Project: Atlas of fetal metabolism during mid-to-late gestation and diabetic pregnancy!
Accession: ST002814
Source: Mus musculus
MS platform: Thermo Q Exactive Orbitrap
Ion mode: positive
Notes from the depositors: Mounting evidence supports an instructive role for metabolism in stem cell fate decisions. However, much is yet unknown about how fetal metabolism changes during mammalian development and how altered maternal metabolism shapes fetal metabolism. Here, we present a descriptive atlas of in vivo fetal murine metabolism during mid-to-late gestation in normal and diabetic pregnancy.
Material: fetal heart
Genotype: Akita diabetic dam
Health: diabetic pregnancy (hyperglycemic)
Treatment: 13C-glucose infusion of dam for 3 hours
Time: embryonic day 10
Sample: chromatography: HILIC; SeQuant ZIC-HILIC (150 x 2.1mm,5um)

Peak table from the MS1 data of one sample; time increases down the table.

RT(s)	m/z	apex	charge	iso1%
1019	244.9250	6.8e3	-	-
1019	260.8824	5.1e3	-	-
1019	113.1078	5.0e3	-	-
1019	196.8786	5.0e3	-	-
1019	220.8897	4.9e3	-	-
1019	157.9797	4.8e3	-	-
1019	175.1191	4.1e3	-	-
1023	234.8699	2.7e4	-	-
1023	153.9579	1.7e4	-	-
1023	222.9172	1.7e4	-	-
1023	484.8955	7.9e3	-	-
1023	200.9354	7.4e3	-	-
1023	374.8542	6.6e3	-	-
1027	284.8673	2.0e4	-	-
1027	242.9103	2.0e4	-	-
1027	137.9804	1.9e4	-	-
1027	212.1037	1.6e4	-	-
1027	218.1032	1.4e4	-	-
1027	142.0267	1.0e4	-	-
1027	211.9572	8.7e3	-	-
1027	112.9317	8.4e3	-	-
1027	266.9070	8.4e3	-	-
1027	158.9221	6.7e3	-	-
1027	235.9569	5.9e3	-	-
1027	259.1296	5.9e3	-	-
1027	394.8453	5.7e3	-	-
1027	278.9123	5.3e3	-	-
1027	362.0232	4.7e3	-	-
1027	322.9022	4.5e3	-	-
1027	344.8838	4.3e3	-	-
1027	185.1538	4.0e3	-	-
1030	218.8957	4.8e4	-	-
1030	178.9031	3.6e4	-	-
1030	202.9181	3.1e4	1	13
1030	209.0690	2.8e4	-	-
1030	136.9464	2.0e4	-	-
1030	186.9481	1.7e4	-	-
1030	170.9704	1.5e4	-	-
1030	219.9296	1.4e4	-	-
1030	289.9340	1.1e4	-	-
1030	210.9630	8.8e3	-	-
1030	252.9198	8.8e3	-	-
1030	120.9762	8.5e3	-	-
1030	180.9043	8.4e3	-	-
1030	234.9229	8.2e3	-	-
1030	240.0851	7.7e3	-	-
1030	212.9410	5.9e3	-	-
1030	152.9238	5.6e3	-	-
1030	228.0068	5.5e3	-	-
1030	280.0777	5.3e3	-	-
1030	187.9820	5.0e3	-	-
1030	276.8862	4.5e3	-	-
1030	187.0967	4.2e3	-	-
1030	129.0913	3.8e3	-	-
1030	151.0868	3.4e3	-	-
1034	212.1779	2.3e4	-	-
1034	312.8998	9.9e3	-	-
1034	118.0615	9.2e3	-	-
1034	290.9181	7.0e3	-	-
1034	244.9082	4.7e3	-	-
1037	212.1048	1.8e4	-	-
1037	206.9436	1.3e4	-	-
1037	378.8739	1.0e4	-	-
1037	356.8896	9.7e3	-	-
1041	212.1120	7.1e3	-	-
1041	434.8682	6.4e3	-	-
1045	438.8397	9.1e3	-	-
1045	367.9113	4.8e3	-	-
1045	358.9185	3.7e3	-	-
1048	226.9365	2.8e4	-	-
1048	234.9178	2.1e4	-	-
1048	274.9361	8.2e3	-	-
1048	186.9120	4.4e3	-	-
1048	266.9146	4.2e3	-	-
1052	268.8933	2.9e4	-	-
1052	298.9219	6.0e3	-	-
1052	328.9099	5.3e3	-	-
1052	284.9200	4.7e3	-	-
1052	249.1962	4.0e3	-	-
1052	204.1599	3.5e3	-	-
1056	202.9218	8.2e4	-	-
1056	162.9291	6.7e4	-	-
1056	186.9442	6.2e4	1	12
1056	120.9726	5.2e4	-	-
1056	218.9488	2.8e4	-	-
1056	142.9482	2.3e4	-	-
1056	406.8875	1.1e4	-	-
1056	180.9642	8.4e3	-	-
1056	119.0858	4.9e3	-	-
1056	536.8640	4.5e3	-	-
1056	180.0867	4.0e3	-	-
1059	164.9302	1.4e4	-	-
1059	250.9332	7.5e3	-	-
1059	228.1961	5.8e3	-	-
1059	262.1436	4.7e3	-	-
1059	99.0559	4.5e3	-	-
1059	206.1391	3.5e3	-	-
1063	140.9716	4.1e4	-	-
1063	184.9615	1.1e4	-	-
1063	198.9620	8.7e3	-	-
1063	106.9720	8.6e3	-	-
1063	306.9283	7.3e3	-	-
1063	244.9335	5.8e3	-	-
1063	220.9253	5.6e3	-	-
1066	203.9558	4.5e4	-	-
1066	422.8641	1.3e4	-	-
1066	219.9891	3.6e3	-	-
1066	137.0251	3.3e3	-	-
1070	340.0407	5.8e3	-	-
1070	215.1576	4.1e3	-	-
1073	340.9156	2.3e4	-	-
1073	133.0973	9.6e3	-	-
1073	122.9701	7.7e3	-	-
1073	278.9280	6.9e3	-	-
1073	215.0765	5.8e3	-	-
1077	299.9564	5.4e3	-	-
1077	395.9984	4.7e3	-	-
1077	524.8576	4.1e3	-	-
1080	362.8977	1.3e4	-	-
1084	212.1051	2.1e4	-	-
1084	260.9121	9.4e3	-	-
1084	264.9335	4.4e3	-	-
1084	182.0291	3.7e3	-	-
1084	91.0546	3.5e3	-	-
1084	118.0502	3.4e3	-	-
1088	228.9510	1.3e4	-	-
1088	384.9053	8.6e3	-	-
1088	440.8757	4.4e3	-	-
1088	183.1018	4.3e3	-	-
1088	225.1960	4.1e3	-	-
1088	462.8577	4.1e3	-	-
1088	149.0599	4.0e3	-	-
1088	244.1177	4.0e3	-	-
1091	212.0588	1.7e4	-	-
1091	262.9382	1.0e4	-	-
1091	223.9543	4.6e3	-	-
1091	367.9110	3.9e3	-	-
1091	197.1536	3.4e3	-	-
1094	212.0154	1.3e4	-	-
1094	126.0777	7.5e3	-	-
1094	280.9115	4.9e3	-	-
1094	150.0268	4.1e3	-	-
1098	296.9260	3.2e4	-	-
1098	274.9594	9.7e3	-	-
1098	224.1285	3.6e3	-	-
1098	163.0756	3.5e3	-	-
1102	140.9592	4.4e3	-	-
1102	338.8943	4.2e3	-	-
1102	178.9563	3.5e3	-	-
1105	126.0528	5.6e3	-	-
1109	458.8860	5.7e3	-	-
1112	163.0329	1.4e4	-	-
1112	161.0502	5.6e3	-	-
1112	239.9324	5.3e3	-	-
1112	198.0168	4.0e3	-	-
1116	143.0397	1.5e5	-	-
1116	297.9600	3.6e4	-	-
1116	180.0445	3.2e4	-	-
1116	359.9218	1.0e4	-	-
1116	121.9733	7.0e3	-	-
1116	538.8398	6.6e3	-	-
1116	298.9592	4.5e3	-	-
1116	462.8830	3.9e3	-	-
1120	212.0741	9.1e3	-	-
1120	212.1164	6.1e3	-	-
1120	177.0547	4.5e3	-	-
1123	400.8820	5.9e3	-	-
1123	221.0741	4.3e3	-	-
1123	216.1234	4.2e3	-	-
1127	144.0430	7.6e3	-	-
1127	280.9115	4.9e3	-	-
1127	128.0708	4.7e3	-	-
1127	305.9354	4.2e3	-	-
1127	271.0903	4.1e3	-	-
1127	130.9331	3.7e3	-	-
1133	212.0530	1.0e4	-	-
1133	240.9189	5.4e3	-	-
1133	375.9028	5.2e3	-	-
1133	224.9411	4.4e3	-	-
1137	212.0617	2.4e4	-	-
1137	118.0502	3.7e3	-	-
1137	79.0143	3.7e3	-	-
1141	258.9285	6.0e3	-	-
1141	161.9988	4.2e3	-	-
1148	176.1282	4.2e3	-	-
1148	101.0715	3.9e3	-	-
1151	352.9203	5.1e3	-	-
1151	100.0399	3.2e3	-	-
1151	143.0704	3.2e3	-	-
1155	219.9829	4.3e4	-	-
1155	187.1327	4.3e3	-	-
1155	130.9331	4.0e3	-	-
1158	271.1433	3.8e4	-	-
1158	212.1792	1.5e4	-	-
1158	156.1385	3.8e3	-	-
1158	397.9068	3.7e3	-	-
1166	274.9439	2.6e4	-	-
1166	124.0041	6.9e3	-	-
1166	343.8947	4.8e3	-	-
1169	198.0011	4.9e4	-	-
1169	146.9257	4.3e3	-	-
1173	165.0675	1.3e4	-	-
1173	217.9500	8.0e3	-	-
1173	154.9479	4.5e3	-	-
1173	187.1442	4.3e3	-	-
1173	334.9606	3.5e3	-	-
1176	188.1758	5.7e3	-	-
1176	113.0714	4.5e3	-	-
1176	178.9564	3.9e3	-	-
1180	240.0479	1.8e4	-	-
1180	195.9742	1.3e4	-	-
1180	275.9781	7.1e3	-	-
1180	447.3469	4.6e3	-	-
1180	131.0817	3.3e3	-	-
1183	212.1762	2.5e4	-	-
1183	281.9455	4.3e3	-	-
1183	348.9779	3.7e3	-	-
1187	212.1273	2.9e4	-	-
1187	239.0140	9.2e3	-	-
1187	223.9804	7.1e3	-	-
1187	212.0742	6.2e3	-	-
1187	415.9161	5.2e3	-	-
1187	379.8988	5.1e3	-	-
1187	99.0558	4.7e3	-	-
1187	462.8826	3.9e3	-	-
1194	230.1748	4.5e3	-	-
1194	198.1492	4.5e3	-	-
1194	264.9336	4.4e3	-	-
1194	198.1125	3.9e3	-	-
1194	336.9523	3.9e3	-	-
1197	212.0154	1.7e4	-	-
1197	212.1088	9.2e3	-	-
1197	200.9509	4.7e3	-	-
1197	176.1281	3.8e3	-	-
1197	163.0755	3.5e3	-	-
1200	212.0606	2.9e4	-	-
1200	212.1379	8.8e3	-	-
1200	445.0552	5.1e3	-	-
1200	296.9178	4.0e3	-	-
1204	437.8986	7.2e3	-	-
1204	305.9354	3.9e3	-	-
1207	212.1759	2.6e4	-	-
1211	102.0134	7.4e3	-	-
1211	356.8899	4.8e3	-	-
1211	201.9730	3.6e3	-	-
1214	252.9908	3.9e3	-	-
1218	196.9670	1.8e4	-	-
1218	321.9127	8.6e3	-	-
1218	224.1283	4.4e3	-	-
1218	139.0755	3.5e3	-	-
1221	300.9231	1.6e4	-	-
1221	180.0029	1.1e4	-	-
1221	337.9403	1.0e4	-	-
1221	200.1646	4.8e3	-	-
1221	220.9253	3.8e3	-	-
1221	219.9891	3.7e3	-	-
1225	273.9600	7.7e4	-	-
1225	316.9910	9.7e3	-	-
1225	338.8942	5.4e3	-	-
1225	413.8842	4.4e3	-	-
1225	334.9607	3.8e3	-	-
1228	212.0527	8.7e3	-	-
1228	178.9563	4.2e3	-	-
1231	257.9675	9.6e3	-	-
1231	212.1391	7.7e3	-	-
1231	360.9021	6.7e3	-	-
1231	169.0860	4.2e3	-	-
1231	312.8999	4.1e3	-	-
1231	201.1486	3.4e3	-	-
1235	197.0170	9.5e4	-	-
1235	212.0911	6.7e4	-	-
1235	251.9781	2.9e4	-	-
1235	212.1262	2.1e4	-	-
1235	116.0023	1.3e4	-	-
1235	437.9248	8.4e3	-	-
1235	218.9843	8.1e3	-	-
1235	259.9628	7.9e3	-	-
1235	214.9396	6.5e3	-	-
1235	319.9294	5.7e3	-	-
1235	275.9567	5.5e3	-	-
1235	180.0867	5.2e3	-	-
1235	295.0090	4.8e3	-	-
1235	189.1230	4.6e3	-	-
1235	336.9522	3.9e3	-	-
1235	112.0761	3.8e3	-	-
1235	348.9781	3.6e3	-	-
1238	212.1793	2.2e4	-	-
1238	212.0145	2.2e4	-	-
1238	178.9688	1.8e4	-	-
1238	164.0918	5.8e3	-	-
1238	163.0756	4.2e3	-	-
1238	128.0708	4.0e3	-	-
1242	216.0665	4.4e3	-	-
1242	158.0490	4.2e3	-	-
1242	221.0232	4.1e3	-	-
1242	161.9989	3.8e3	-	-
1245	394.9681	5.4e3	-	-
1245	238.1799	4.5e3	-	-
1245	79.0405	3.8e3	-	-
1249	195.9830	4.8e4	-	-
1249	145.0189	1.9e4	-	-
1249	212.0742	7.0e3	-	-
1249	199.0144	4.8e3	-	-
1249	183.1018	4.2e3	-	-
1249	187.1442	4.2e3	-	-
1249	244.1177	4.0e3	-	-
1252	250.9942	5.5e4	-	-
1252	162.0706	2.4e4	-	-
1252	160.0549	3.4e3	-	-
1255	212.0601	2.8e4	-	-
1255	282.9252	8.7e3	-	-
1255	101.0602	4.2e3	-	-
1259	142.0057	2.6e4	-	-
1259	212.1149	6.6e3	-	-
1259	198.0167	4.7e3	-	-
1262	277.9701	5.6e3	-	-
1262	336.9522	4.5e3	-	-
1262	220.1776	4.4e3	-	-
1266	274.9062	4.5e3	-	-
1273	274.9938	3.3e4	-	-
1273	277.9574	1.6e4	-	-
1273	222.9462	1.1e4	-	-
1273	335.9068	9.1e3	-	-
1273	118.0059	7.8e3	-	-
1273	260.9432	6.7e3	-	-
1273	84.0814	4.7e3	-	-
1273	390.0126	4.4e3	-	-
1273	211.9572	4.1e3	-	-
1276	304.9866	7.3e3	-	-
1276	173.0810	5.8e3	-	-
1276	223.0504	4.9e3	-	-
1276	161.0366	4.6e3	-	-
1276	182.0096	3.7e3	-	-
1276	79.0143	3.6e3	-	-
1280	199.9962	2.5e4	-	-
1280	212.0154	2.0e4	-	-
1280	318.9387	3.9e3	-	-
1283	80.0252	7.0e3	-	-
1283	111.0808	4.6e3	-	-
1283	124.0439	3.7e3	-	-
1287	212.1255	1.4e4	-	-
1287	123.0074	6.6e3	-	-
1287	421.3217	4.8e3	-	-
1287	294.0559	4.5e3	-	-
1287	187.1441	4.4e3	-	-
1287	264.1592	4.3e3	-	-
1290	157.0286	1.9e4	-	-
1290	294.0250	1.8e4	-	-
1290	212.1366	1.2e4	-	-
1290	191.0276	5.8e3	-	-
1290	275.9405	5.5e3	-	-
1290	254.0635	5.4e3	-	-
1290	143.0110	5.1e3	-	-
1290	348.9781	3.9e3	-	-
1294	260.9974	1.7e4	-	-
1294	237.9811	4.6e3	-	-
1294	176.1281	4.3e3	-	-
1294	163.0755	4.1e3	-	-
1294	212.0708	3.9e3	-	-
1294	215.1576	3.8e3	-	-
1297	212.1774	3.1e4	-	-
1297	125.0381	1.3e4	-	-
1297	140.0213	9.3e3	-	-
1297	79.0406	4.6e3	-	-
1297	224.9411	4.6e3	-	-
1297	127.0756	4.1e3	-	-
1297	183.0273	3.8e3	-	-
1297	128.0708	3.8e3	-	-
1300	212.1306	3.0e4	-	-
1300	212.9858	7.6e3	-	-
1300	242.1577	5.1e3	-	-
1300	220.1776	4.8e3	-	-
1300	100.0398	4.5e3	-	-
1300	160.0550	4.0e3	-	-
1300	390.8775	3.7e3	-	-
1304	216.0479	3.0e4	-	-
1304	120.0239	2.1e4	-	-
1304	375.9252	1.2e4	-	-
1304	159.0078	1.2e4	-	-
1304	155.9903	8.8e3	-	-
1304	297.9482	8.4e3	-	-
1304	284.9880	8.4e3	-	-
1304	113.0601	6.6e3	-	-
1304	226.0979	5.5e3	-	-
1304	338.8943	4.1e3	-	-
1304	206.1390	4.0e3	-	-
1307	124.0414	1.0e4	-	-
1307	355.9464	4.5e3	-	-
1307	188.0246	4.2e3	-	-
1307	150.0268	3.6e3	-	-
1311	124.0971	2.3e4	-	-
1311	453.9025	1.2e4	-	-
1311	419.9151	1.2e4	-	-
1311	251.9933	6.5e3	-	-
1314	281.9208	4.1e3	-	-
1318	344.9552	4.7e3	-	-
1318	292.9079	3.9e3	-	-
1321	212.0627	3.3e4	-	-
1321	166.0645	1.7e4	-	-
1321	413.8841	4.6e3	-	-
